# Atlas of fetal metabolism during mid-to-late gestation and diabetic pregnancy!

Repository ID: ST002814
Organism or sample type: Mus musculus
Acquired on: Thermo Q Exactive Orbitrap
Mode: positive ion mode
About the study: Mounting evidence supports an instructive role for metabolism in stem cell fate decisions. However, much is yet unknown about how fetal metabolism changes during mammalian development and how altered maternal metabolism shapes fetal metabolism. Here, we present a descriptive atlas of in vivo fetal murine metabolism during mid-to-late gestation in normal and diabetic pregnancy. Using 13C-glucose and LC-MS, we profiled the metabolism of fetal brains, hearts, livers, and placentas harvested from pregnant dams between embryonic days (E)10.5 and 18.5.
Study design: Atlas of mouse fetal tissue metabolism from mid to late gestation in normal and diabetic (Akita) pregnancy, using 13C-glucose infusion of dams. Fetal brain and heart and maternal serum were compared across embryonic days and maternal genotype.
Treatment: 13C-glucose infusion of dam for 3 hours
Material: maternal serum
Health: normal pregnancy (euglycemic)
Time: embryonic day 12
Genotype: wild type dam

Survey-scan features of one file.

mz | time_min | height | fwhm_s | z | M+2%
154.0439 | 9.01 | 2.6e4 | 74 | - | -
329.0038 | 9.01 | 2.5e4 | 74 | - | -
293.0466 | 9.06 | 3.0e5 | 25 | - | -
198.0966 | 9.06 | 1.3e5 | 16 | - | -
608.9953 | 9.06 | 5.7e4 | 32 | - | -
294.1142 | 9.06 | 3.9e4 | 16 | - | -
628.0096 | 9.06 | 3.5e4 | 16 | - | -
436.8768 | 9.06 | 2.7e4 | 19 | - | -
169.1218 | 9.06 | 2.3e4 | 74 | - | -
358.8747 | 9.12 | 7.7e4 | 26 | - | -
278.0630 | 9.12 | 5.0e4 | 19 | - | -
799.6143 | 9.12 | 3.5e4 | 29 | - | -
338.8999 | 9.12 | 3.4e4 | 32 | - | -
90.0916 | 9.12 | 3.3e4 | 39 | - | -
144.0651 | 9.12 | 2.2e4 | 26 | - | -
511.0191 | 9.17 | 2.6e5 | 38 | 1 | 14
365.1538 | 9.17 | 1.4e5 | 13 | - | -
605.9775 | 9.17 | 6.8e4 | 13 | - | -
230.0051 | 9.17 | 5.8e4 | 13 | - | -
179.0631 | 9.17 | 2.9e4 | 74 | - | -
293.2330 | 9.22 | 2.5e5 | 29 | - | -
74.0969 | 9.22 | 1.1e5 | 22 | - | -
529.9828 | 9.22 | 9.2e4 | 16 | - | -
261.0361 | 9.22 | 9.1e4 | 16 | - | -
525.0275 | 9.22 | 7.1e4 | 13 | - | -
650.9515 | 9.22 | 3.7e4 | 19 | - | -
243.0252 | 9.22 | 3.6e4 | 19 | - | -
452.0163 | 9.22 | 3.1e4 | 22 | - | -
530.0342 | 9.22 | 2.9e4 | 32 | - | -
434.9896 | 9.28 | 8.3e4 | 26 | - | -
728.9527 | 9.28 | 4.9e4 | 32 | - | -
158.1171 | 9.28 | 2.9e4 | 77 | - | -
770.9074 | 9.28 | 2.6e4 | 13 | - | -
152.1276 | 9.28 | 2.4e4 | 22 | - | -
158.0807 | 9.28 | 2.2e4 | 22 | - | -
199.1686 | 9.28 | 2.1e4 | 19 | - | -
195.0874 | 9.28 | 1.9e4 | 16 | - | -
234.0763 | 9.33 | 1.3e5 | 22 | - | -
142.9476 | 9.33 | 8.6e4 | 23 | - | -
240.9242 | 9.33 | 6.0e4 | 35 | - | -
198.9427 | 9.33 | 4.3e4 | 19 | - | -
217.1062 | 9.33 | 4.0e4 | 80 | - | -
112.0869 | 9.33 | 2.5e4 | 22 | - | -
338.1735 | 9.38 | 3.1e5 | 16 | - | -
309.1644 | 9.38 | 2.7e5 | 16 | - | -
315.1843 | 9.38 | 2.5e5 | 16 | - | -
339.1770 | 9.38 | 2.0e5 | 12 | - | -
340.1804 | 9.38 | 1.5e5 | 12 | 1 | -
435.0242 | 9.38 | 1.1e5 | 16 | - | -
337.0478 | 9.38 | 1.1e5 | 16 | - | -
310.1679 | 9.38 | 1.0e5 | 16 | - | -
212.1266 | 9.38 | 8.3e4 | 58 | - | -
301.1687 | 9.38 | 7.3e4 | 16 | - | -
295.1487 | 9.38 | 7.2e4 | 16 | - | -
311.1710 | 9.38 | 6.6e4 | 12 | - | -
312.1739 | 9.38 | 5.4e4 | 12 | - | -
349.0062 | 9.38 | 4.8e4 | 19 | - | -
727.1009 | 9.38 | 4.6e4 | 19 | - | -
533.0013 | 9.38 | 4.5e4 | 13 | - | -
432.0575 | 9.38 | 3.9e4 | 38 | - | -
151.1113 | 9.38 | 2.9e4 | 77 | - | -
188.1277 | 9.38 | 2.7e4 | 77 | - | -
155.1061 | 9.38 | 2.1e4 | 26 | - | -
342.1872 | 9.44 | 7.9e4 | 12 | - | -
315.1564 | 9.44 | 5.6e4 | 19 | - | -
317.0705 | 9.44 | 5.0e4 | 22 | - | -
296.1518 | 9.44 | 3.8e4 | 12 | - | -
527.9545 | 9.44 | 3.3e4 | 22 | - | -
317.0836 | 9.49 | 2.0e5 | 19 | - | -
191.1019 | 9.49 | 8.2e4 | 38 | - | -
427.0934 | 9.54 | 3.2e5 | 12 | - | -
372.0696 | 9.54 | 1.3e5 | 9 | - | -
104.1349 | 9.54 | 9.2e4 | 9 | - | -
607.1544 | 9.59 | 3.4e5 | 24 | - | -
354.0391 | 9.64 | 3.3e5 | 12 | - | -
629.1006 | 9.64 | 2.6e5 | 15 | - | -
624.1344 | 9.64 | 2.3e5 | 27 | - | -
73.5242 | 9.69 | 3.1e5 | 24 | - | -
86.0590 | 9.69 | 2.3e5 | 21 | - | -
212.0896 | 9.69 | 1.7e5 | 21 | - | -
91.2858 | 9.69 | 1.6e5 | 18 | - | -
73.3987 | 9.69 | 1.6e5 | 21 | - | -
132.0578 | 9.69 | 1.6e5 | 18 | - | -
70.0645 | 9.69 | 1.2e5 | 18 | - | -
114.0548 | 9.75 | 3.3e5 | 18 | - | -
86.0594 | 9.75 | 2.6e5 | 24 | - | -
292.7015 | 9.75 | 2.2e5 | 27 | - | -
915.2218 | 9.75 | 1.9e5 | 33 | - | -
88.0360 | 9.75 | 1.8e5 | 21 | - | -
101.0461 | 9.75 | 1.1e5 | 24 | - | -
429.9783 | 9.79 | 3.3e5 | 33 | - | -
346.0083 | 9.79 | 2.4e5 | 33 | - | -
350.0142 | 9.79 | 2.1e5 | 33 | - | -
781.7607 | 9.79 | 1.6e5 | 30 | - | -
102.0508 | 9.84 | 2.0e5 | 21 | - | -
247.1655 | 9.84 | 1.6e5 | 45 | - | -
276.1553 | 9.89 | 1.5e5 | 12 | - | -
371.0741 | 9.94 | 1.5e5 | 16 | - | -
212.1266 | 9.94 | 6.4e4 | 29 | - | -
504.1837 | 9.99 | 3.5e5 | 22 | - | -
256.1643 | 9.99 | 9.1e4 | 43 | - | -
124.0867 | 9.99 | 5.6e4 | 42 | - | -
607.1699 | 10.04 | 2.2e5 | 13 | - | -
283.2813 | 10.04 | 5.9e4 | 70 | - | -
212.0117 | 10.04 | 4.6e4 | 23 | - | -
230.1393 | 10.04 | 3.5e4 | 56 | - | -
629.1499 | 10.09 | 1.1e5 | 13 | - | -
617.1774 | 10.09 | 6.3e4 | 39 | - | -
400.2426 | 10.09 | 5.8e4 | 53 | - | -
526.1659 | 10.09 | 5.0e4 | 13 | - | -
163.0531 | 10.09 | 4.7e4 | 33 | - | -
383.2158 | 10.09 | 3.3e4 | 36 | - | -
78.7689 | 10.09 | 3.2e4 | 16 | - | -
195.1222 | 10.09 | 2.7e4 | 391 | - | -
154.0439 | 10.09 | 2.3e4 | 49 | - | -
173.0916 | 10.09 | 2.0e4 | 106 | - | -
315.0696 | 10.15 | 2.6e5 | 20 | - | -
239.1381 | 10.15 | 2.4e5 | 73 | 1 | -
337.0603 | 10.15 | 1.4e5 | 13 | - | -
190.1068 | 10.15 | 1.0e5 | 68 | - | -
337.1227 | 10.15 | 9.9e4 | 13 | - | -
315.2279 | 10.15 | 9.2e4 | 20 | - | -
136.0212 | 10.15 | 5.8e4 | 274 | - | -
172.1156 | 10.15 | 5.6e4 | 366 | - | -
429.0204 | 10.15 | 4.9e4 | 13 | - | -
147.0760 | 10.15 | 4.5e4 | 33 | - | -
241.1537 | 10.15 | 3.9e4 | 56 | - | -
353.0251 | 10.15 | 3.6e4 | 13 | - | -
180.0861 | 10.15 | 3.4e4 | 116 | - | -
391.2825 | 10.15 | 3.4e4 | 394 | - | -
212.0860 | 10.15 | 3.1e4 | 33 | - | -
256.2624 | 10.15 | 3.0e4 | 391 | - | -
188.1276 | 10.15 | 2.6e4 | 394 | - | -
613.1568 | 10.21 | 2.5e5 | 17 | 1 | -
156.0763 | 10.21 | 1.2e5 | 27 | - | -
142.9477 | 10.21 | 9.7e4 | 13 | - | -
122.0269 | 10.21 | 8.9e4 | 63 | - | -
122.0810 | 10.21 | 3.1e4 | 26 | - | -
132.1016 | 10.21 | 2.3e4 | 332 | - | -
125.0708 | 10.21 | 2.2e4 | 33 | - | -
158.0807 | 10.21 | 1.8e4 | 50 | - | -
172.0963 | 10.21 | 1.5e4 | 50 | - | -
308.0899 | 10.26 | 8.6e4 | 60 | - | -
394.1438 | 10.26 | 3.1e4 | 17 | - | -
120.0654 | 10.26 | 2.7e4 | 60 | - | -
186.1063 | 10.26 | 1.7e4 | 99 | - | -
246.1327 | 10.26 | 1.4e4 | 43 | - | -
198.9428 | 10.32 | 5.4e4 | 17 | - | -
435.0271 | 10.32 | 4.3e4 | 10 | - | -
112.0869 | 10.32 | 3.5e4 | 53 | - | -
502.0004 | 10.32 | 3.5e4 | 14 | - | -
293.0306 | 10.32 | 3.1e4 | 23 | - | -
313.1743 | 10.32 | 2.8e4 | 56 | - | -
527.9445 | 10.32 | 1.7e4 | 20 | - | -
198.0966 | 10.32 | 1.7e4 | 40 | - | -
171.1373 | 10.32 | 1.5e4 | 57 | - | -
257.1681 | 10.32 | 9.4e3 | 40 | - | -
176.9610 | 10.37 | 8.8e4 | 30 | - | -
168.9892 | 10.37 | 7.3e4 | 17 | - | -
429.0100 | 10.37 | 7.3e4 | 20 | - | -
186.0157 | 10.37 | 4.4e4 | 14 | - | -
193.9875 | 10.37 | 4.1e4 | 30 | - | -
240.9049 | 10.37 | 3.8e4 | 23 | - | -
310.9809 | 10.37 | 1.8e4 | 17 | - | -
293.1388 | 10.37 | 1.7e4 | 16 | - | -
523.0836 | 10.37 | 1.7e4 | 13 | - | -
139.9786 | 10.37 | 1.4e4 | 17 | - | -
465.9466 | 10.37 | 1.4e4 | 17 | - | -
259.9270 | 10.37 | 1.1e4 | 17 | - | -
114.0549 | 10.37 | 9.8e3 | 47 | - | -
212.0515 | 10.37 | 9.7e3 | 17 | - | -
252.9762 | 10.43 | 3.3e5 | 20 | - | -
137.9828 | 10.43 | 3.0e5 | 23 | - | -
363.0140 | 10.43 | 1.6e5 | 17 | - | -
230.9944 | 10.43 | 1.3e5 | 17 | - | -
367.9695 | 10.43 | 9.8e4 | 17 | - | -
293.1467 | 10.43 | 8.4e4 | 17 | - | -
597.9566 | 10.43 | 7.1e4 | 17 | - | -
250.0166 | 10.43 | 7.0e4 | 17 | - | -
235.9498 | 10.43 | 6.7e4 | 17 | - | -
482.9631 | 10.43 | 6.3e4 | 17 | - | -
372.9249 | 10.43 | 3.6e4 | 17 | - | -
388.0450 | 10.43 | 3.0e4 | 30 | - | -
254.9720 | 10.43 | 2.9e4 | 17 | - | -
268.9497 | 10.43 | 2.7e4 | 17 | - | -
306.0255 | 10.43 | 2.6e4 | 17 | - | -
625.9114 | 10.43 | 2.4e4 | 17 | - | -
179.0092 | 10.43 | 2.4e4 | 17 | - | -
120.9564 | 10.43 | 2.2e4 | 17 | - | -
256.9271 | 10.43 | 1.8e4 | 17 | - | -
212.1365 | 10.43 | 1.1e4 | 33 | - | -
201.1591 | 10.43 | 9.1e3 | 103 | - | -
365.2053 | 10.43 | 7.3e3 | 97 | - | -
371.0185 | 10.48 | 8.2e4 | 33 | 1 | -
153.9566 | 10.48 | 4.7e4 | 20 | - | -
293.2345 | 10.48 | 3.4e4 | 13 | - | -
469.0331 | 10.48 | 2.8e4 | 17 | - | -
487.9182 | 10.48 | 2.2e4 | 17 | - | -
228.1222 | 10.48 | 2.0e4 | 127 | - | -
277.0315 | 10.48 | 2.0e4 | 13 | - | -
